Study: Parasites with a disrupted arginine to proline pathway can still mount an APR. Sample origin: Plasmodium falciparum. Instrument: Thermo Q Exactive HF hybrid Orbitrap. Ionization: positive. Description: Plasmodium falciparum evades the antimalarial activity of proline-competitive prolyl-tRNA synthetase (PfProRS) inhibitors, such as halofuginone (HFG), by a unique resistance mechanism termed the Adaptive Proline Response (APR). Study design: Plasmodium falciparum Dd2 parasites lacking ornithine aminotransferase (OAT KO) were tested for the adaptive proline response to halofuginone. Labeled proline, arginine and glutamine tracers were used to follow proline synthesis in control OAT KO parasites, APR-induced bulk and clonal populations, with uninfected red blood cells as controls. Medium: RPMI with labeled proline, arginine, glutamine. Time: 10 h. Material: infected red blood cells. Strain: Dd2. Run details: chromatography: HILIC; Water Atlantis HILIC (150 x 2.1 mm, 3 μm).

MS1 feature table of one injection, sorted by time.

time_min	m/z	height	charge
6.43	130.159	1.4e6	-
6.43	74.096	5.5e5	-
6.43	124.087	2.0e6	-
6.44	158.027	1.8e6	1
6.44	216.085	1.1e6	-
6.44	118.065	7.3e5	-
6.45	144.982	1.4e6	-
6.45	118.065	7.4e5	-
6.47	203.052	1.7e6	-
6.48	196.169	4.0e6	1
6.48	100.075	3.7e6	-
6.48	130.159	1.4e6	-
6.48	194.115	6.2e5	-
6.48	195.088	5.1e5	-
6.48	146.980	6.3e5	-
6.48	194.154	4.6e5	-
6.49	102.128	4.4e5	-
6.50	118.065	6.6e5	-
6.50	195.036	3.4e6	-
6.50	216.085	1.2e6	-
6.50	141.000	7.0e5	-
6.51	163.133	4.8e5	-
6.51	197.173	5.5e5	-
6.51	171.149	5.1e5	-
6.51	116.107	3.9e5	-
6.51	124.087	2.7e6	-
6.51	293.084	1.4e6	-
6.51	165.113	1.4e6	-
6.51	146.980	6.1e5	-
6.51	195.088	5.1e5	-
6.51	101.071	4.2e5	-
6.52	118.065	7.0e5	-
6.53	156.138	5.8e5	1
6.53	101.071	5.4e5	-
6.53	116.107	4.2e5	-
6.54	124.087	4.0e6	-
6.54	146.980	5.6e5	-
6.55	118.065	7.4e5	-
6.55	144.982	1.3e6	-
6.55	143.118	7.6e5	-
6.56	74.096	6.5e5	-
6.56	116.107	5.2e5	-
6.56	158.027	1.8e6	-
6.56	196.039	4.2e5	1
6.57	100.112	5.5e5	-
6.57	194.154	4.3e5	-
6.59	118.065	7.7e5	-
6.59	141.000	7.0e5	-
6.59	231.116	6.5e5	-
6.60	143.118	8.7e5	1
6.60	102.128	5.3e5	-
6.60	196.169	4.1e6	1
6.60	124.087	4.1e6	-
6.60	264.195	1.8e6	1
6.60	74.096	8.1e5	-
6.60	139.123	7.5e5	-
6.60	100.112	6.1e5	-
6.60	146.980	5.2e5	-
6.60	116.107	5.1e5	1
6.62	100.076	3.5e6	1
6.62	74.096	9.1e5	1
6.62	101.071	8.7e5	1
6.63	216.085	1.1e6	-
6.63	102.128	5.1e5	-
6.64	792.588	5.1e5	1
6.64	163.133	4.1e5	-
6.65	118.065	6.5e5	-
6.65	141.000	6.5e5	-
6.66	766.572	2.3e6	1
6.66	216.085	9.7e5	-
6.66	141.000	5.9e5	-
6.66	130.159	6.2e5	-
6.66	795.607	4.7e5	-
6.67	184.073	8.3e5	-
6.67	143.118	6.0e5	-
6.67	196.169	3.0e6	-
6.67	187.225	1.1e6	-
6.67	288.289	7.6e5	-
6.67	114.066	6.7e5	1
6.68	794.604	9.7e5	-
6.68	86.950	5.6e5	-
6.68	118.065	5.4e5	-
6.68	796.619	6.4e5	1
6.69	796.583	1.6e6	1
6.69	770.604	5.6e5	1
6.69	752.556	5.0e5	1
6.69	794.567	9.3e5	1
6.69	188.070	6.5e5	-
6.69	772.619	6.4e5	1
6.69	102.128	1.2e6	1
6.69	87.398	5.6e5	-
6.70	101.071	5.9e5	-
6.70	87.062	5.4e5	-
6.70	86.950	1.1e6	-
6.70	86.951	6.7e5	-
6.71	205.097	1.7e6	1
6.71	87.622	1.4e6	-
6.71	188.070	1.2e6	1
6.71	768.588	1.1e6	1
6.71	87.510	6.8e5	-
6.71	798.598	5.3e5	1
6.72	744.589	3.0e6	1
6.72	778.536	6.1e5	1
6.72	768.552	5.7e5	1
6.72	87.734	9.8e5	-
6.73	196.170	2.1e6	-
6.73	87.399	1.5e6	-
6.73	742.573	1.3e6	1
6.73	87.510	1.1e6	-
6.73	197.151	7.3e5	2
6.73	87.735	6.9e5	-
6.73	87.511	6.5e5	-
6.73	196.648	5.7e5	1
6.73	197.154	4.5e5	2
6.73	196.651	4.4e5	1
6.73	87.622	2.7e6	-
6.73	428.372	2.5e6	1
6.73	87.398	2.3e6	-
6.73	87.734	1.2e6	-
6.73	87.174	1.1e6	-
6.73	87.286	4.9e5	-
6.74	84.508	1.2e6	-
6.74	158.027	1.2e6	-
6.75	87.623	1.7e6	-
6.75	730.573	1.1e6	1
6.76	84.619	2.0e6	-
6.76	196.169	2.0e6	-
6.76	86.065	4.4e5	-
6.76	190.144	1.5e6	-
6.76	87.399	9.3e5	-
6.76	198.185	2.9e6	-
6.76	716.558	3.9e5	1
6.78	184.073	3.2e6	1
6.78	84.620	2.9e6	-
6.78	190.146	2.0e6	2
6.78	190.395	1.1e6	-
6.78	190.397	8.1e5	-
6.79	770.567	9.5e5	1
6.79	189.643	4.6e5	-
6.79	84.619	3.7e6	-
6.79	190.144	2.4e6	-
6.79	84.284	2.3e6	-
6.79	84.731	1.0e6	-
6.79	84.731	9.4e5	-
6.79	761.618	6.1e5	-
6.79	189.640	5.9e5	-
6.80	82.951	4.1e5	-
6.81	744.553	3.4e6	-
6.81	81.617	2.0e6	-
6.81	82.950	6.6e5	-
6.81	84.060	4.0e5	-
6.81	196.169	2.2e6	-
6.82	198.185	3.2e6	-
6.82	81.393	1.4e6	-
6.83	81.505	7.8e5	-
6.83	731.540	3.9e6	-
6.83	754.535	1.5e6	1
6.83	745.556	1.3e6	-
6.83	183.136	4.5e5	1
6.83	196.169	2.4e6	-
6.83	81.393	1.8e6	-
6.84	81.618	2.0e6	-
6.84	742.536	7.5e5	1
6.84	81.617	3.1e6	-
6.84	719.540	1.9e6	-
6.84	81.729	1.4e6	-
6.84	81.729	9.3e5	-
6.84	183.640	7.7e5	2
6.84	183.643	6.3e5	2
6.84	74.096	4.1e5	-
6.84	775.567	4.0e5	-
6.85	728.521	2.4e6	1
6.85	258.169	5.9e5	-
6.86	718.537	3.9e6	-
6.86	774.563	7.3e5	-
6.86	101.071	6.3e5	-
6.87	726.504	3.9e5	-
6.87	78.503	7.3e5	-
6.87	702.506	6.7e5	1
6.87	78.503	4.9e5	-
6.87	84.509	1.1e6	-
6.88	100.075	2.9e6	-
6.88	128.131	5.1e5	-
6.88	690.505	3.9e5	1
6.89	196.169	3.2e6	-
6.89	124.087	2.7e6	1
6.89	692.521	1.3e6	1
6.90	141.000	6.1e5	-
6.90	198.185	4.3e6	-
6.90	124.087	2.6e6	-
6.90	127.125	9.5e5	-
6.90	100.075	2.7e6	-
6.90	776.578	9.9e5	1
6.90	778.594	6.0e5	1
6.91	100.075	2.8e6	-
6.91	216.085	1.1e6	-
6.91	118.065	6.4e5	-
6.92	678.505	1.9e6	1
6.92	166.086	3.6e6	1
6.92	158.027	1.6e6	-
6.93	127.125	1.8e6	1
6.93	120.081	9.8e5	1
6.93	101.071	8.8e5	-
6.93	74.096	5.6e5	-
6.93	676.489	5.1e5	1
6.95	218.100	4.7e5	-
6.95	175.140	4.0e6	-
6.96	763.592	4.5e5	-
6.96	138.128	5.5e5	-
6.96	84.508	5.3e5	-
6.96	130.159	5.0e5	1
6.97	158.027	1.3e6	-
6.97	250.180	1.3e6	1
6.97	197.173	4.7e5	-
6.98	231.116	6.6e5	-
6.98	100.075	2.9e6	-
6.98	182.081	4.1e5	-
6.99	196.169	3.4e6	-
6.99	100.076	3.0e6	-
7.00	146.165	4.9e5	-
7.01	231.170	6.4e5	1
7.01	197.173	4.3e5	-
7.01	158.027	1.7e6	-
7.01	216.085	1.1e6	-
7.02	100.075	3.1e6	-
7.02	101.071	1.0e6	1
7.02	118.065	6.0e5	-
7.02	130.159	5.0e5	-
7.02	163.133	4.6e5	-
7.02	146.165	5.8e5	-
7.03	100.075	2.9e6	-
7.03	118.065	6.2e5	-
7.04	124.087	2.4e6	-
7.04	182.081	2.1e6	1
7.04	343.295	4.5e5	1
7.04	365.276	5.1e5	1
7.05	146.165	6.8e5	-
7.05	128.131	4.4e5	-
7.05	124.087	2.4e6	-
7.05	644.425	8.8e5	1
7.05	406.131	4.7e5	1
7.05	158.027	1.6e6	-
7.05	152.107	7.3e5	-
7.05	118.065	6.2e5	-
7.05	197.173	4.0e5	-
7.06	174.136	1.9e6	-
7.06	130.159	5.0e5	-
7.07	100.075	2.8e6	-
7.07	152.107	1.1e6	-
7.08	163.133	4.0e5	-
7.09	182.081	5.1e5	-
7.10	184.073	1.2e6	-
7.10	216.085	1.0e6	-
7.11	158.027	1.6e6	-
7.11	141.000	6.0e5	-
7.12	101.071	4.3e5	-
7.12	184.073	1.8e6	1
7.12	678.469	1.3e6	1
7.12	132.102	1.2e6	-
7.14	100.075	2.7e6	-
7.14	198.185	4.3e6	-
7.14	132.102	3.8e6	-
7.14	799.667	4.7e5	-
7.14	197.173	4.5e5	-
7.15	158.027	1.3e6	-
7.15	216.085	9.0e5	-
7.15	124.087	9.9e5	-
7.15	231.116	6.2e5	-
7.15	101.071	6.1e5	-
7.16	787.667	3.8e6	1
7.16	785.651	3.4e6	1
7.16	676.453	8.8e5	1
7.17	86.096	1.9e6	1
7.17	158.027	1.5e6	-
7.17	141.000	5.2e5	-
7.19	74.096	2.2e6	-
7.19	184.073	6.3e5	-
7.20	198.185	4.3e6	-
7.20	132.102	4.0e6	-
7.20	196.169	3.3e6	1
7.20	124.087	9.9e5	-
7.20	130.159	4.7e5	-
7.20	759.635	1.0e6	1
7.21	733.620	9.5e5	1
7.21	757.619	8.1e5	1
7.21	279.093	7.4e5	-
7.21	664.454	4.2e5	1
7.21	163.133	3.9e5	-
7.21	146.165	8.6e5	-
7.21	118.065	5.6e5	-
7.21	100.075	2.8e6	-
7.22	216.085	1.1e6	-
7.22	231.116	6.7e5	-
7.22	141.000	6.3e5	-
7.23	150.058	5.9e5	-
7.24	74.096	3.3e6	1
7.24	158.027	1.7e6	-
7.24	196.169	3.3e6	1
7.24	146.165	8.4e5	-
7.25	650.438	3.7e6	1
7.25	74.096	3.3e6	1
7.25	672.420	5.5e5	1
7.25	666.433	5.3e5	1
7.25	130.159	4.9e5	-
7.26	132.102	1.8e6	-
7.26	146.165	8.8e5	1
7.26	187.225	8.2e5	-
7.26	174.136	4.4e5	-
7.27	130.159	4.7e5	-
7.27	144.982	4.3e5	-
7.28	100.075	2.8e6	-
7.28	732.608	2.0e6	-
7.28	118.065	5.7e5	-
7.28	141.000	5.4e5	-
7.29	705.589	2.0e6	1
7.29	729.589	1.9e6	1
7.29	753.586	6.5e5	-
7.29	130.159	5.3e5	-
7.29	318.166	4.8e5	-
7.29	163.133	4.6e5	-
7.29	727.572	4.1e5	1
7.29	132.102	4.3e6	1
7.29	198.185	4.3e6	-
7.29	196.169	3.3e6	-
7.29	86.096	1.7e6	1
7.29	146.165	8.4e5	-
7.32	118.065	5.9e5	-
7.32	197.173	4.4e5	-
7.32	184.073	1.3e6	-
7.32	717.589	8.7e5	1
7.32	260.123	5.9e5	-
7.33	130.159	4.6e5	-
7.34	100.075	2.7e6	-
7.34	78.173	8.7e5	-
7.34	78.174	1.0e6	-
7.34	78.174	5.9e5	-
7.35	184.073	1.9e6	1
7.35	78.173	1.2e6	-
7.35	636.422	1.1e6	1
7.35	78.285	5.4e5	-
7.36	701.557	3.5e6	1
7.36	196.169	3.2e6	1
7.36	726.057	5.8e5	1
7.37	198.185	4.3e6	1
7.37	689.557	1.8e6	1
7.37	74.096	1.7e6	-
7.37	723.539	8.1e5	1
7.37	146.165	8.1e5	-
7.37	124.087	7.8e5	-
7.37	182.985	5.5e5	-
7.37	141.958	4.7e5	-
7.37	130.159	4.3e5	-
7.38	86.096	8.5e5	-
7.38	198.185	4.0e6	1
7.38	158.027	1.4e6	-
7.39	100.075	2.5e6	-
7.39	146.165	8.3e5	-
7.39	104.107	7.0e5	1
7.40	675.541	9.3e5	1
7.41	100.075	2.2e6	-
7.41	236.164	1.6e6	1
7.41	793.542	9.2e5	1
7.41	216.085	8.0e5	-
7.41	711.539	9.2e5	1
7.42	697.523	1.9e6	1
7.42	765.510	6.3e5	-
7.45	669.370	6.7e5	-
7.45	771.350	1.6e6	2
7.45	90.730	6.2e5	-
7.45	90.731	4.3e5	-
7.45	85.648	4.1e5	-
7.45	107.727	6.7e5	-
7.45	107.728	5.2e5	-
7.46	737.357	1.2e6	-
7.46	703.363	1.2e6	-
7.46	70.540	6.7e5	-
7.46	78.094	5.8e5	-
7.46	70.541	4.1e5	-
7.46	124.724	4.0e5	-
7.46	218.151	4.0e5	-
7.47	185.115	5.4e5	-
7.48	236.071	4.2e6	1
7.48	668.868	2.9e6	1
7.48	636.879	9.9e5	1
7.48	226.960	1.0e6	-
7.48	132.003	7.7e5	-
7.49	226.963	6.1e5	-
7.49	737.858	5.8e5	-
7.51	226.961	8.3e5	-
7.51	226.969	4.5e5	-
7.51	215.093	1.0e6	-
7.51	304.058	4.8e5	-
7.51	226.937	4.2e5	-
7.52	226.946	2.1e6	-
7.52	100.075	1.2e6	-
7.52	158.960	6.5e5	-
7.52	362.914	4.4e5	-
7.52	226.972	5.3e5	-
7.52	420.884	4.0e5	-
7.52	218.919	3.9e5	-
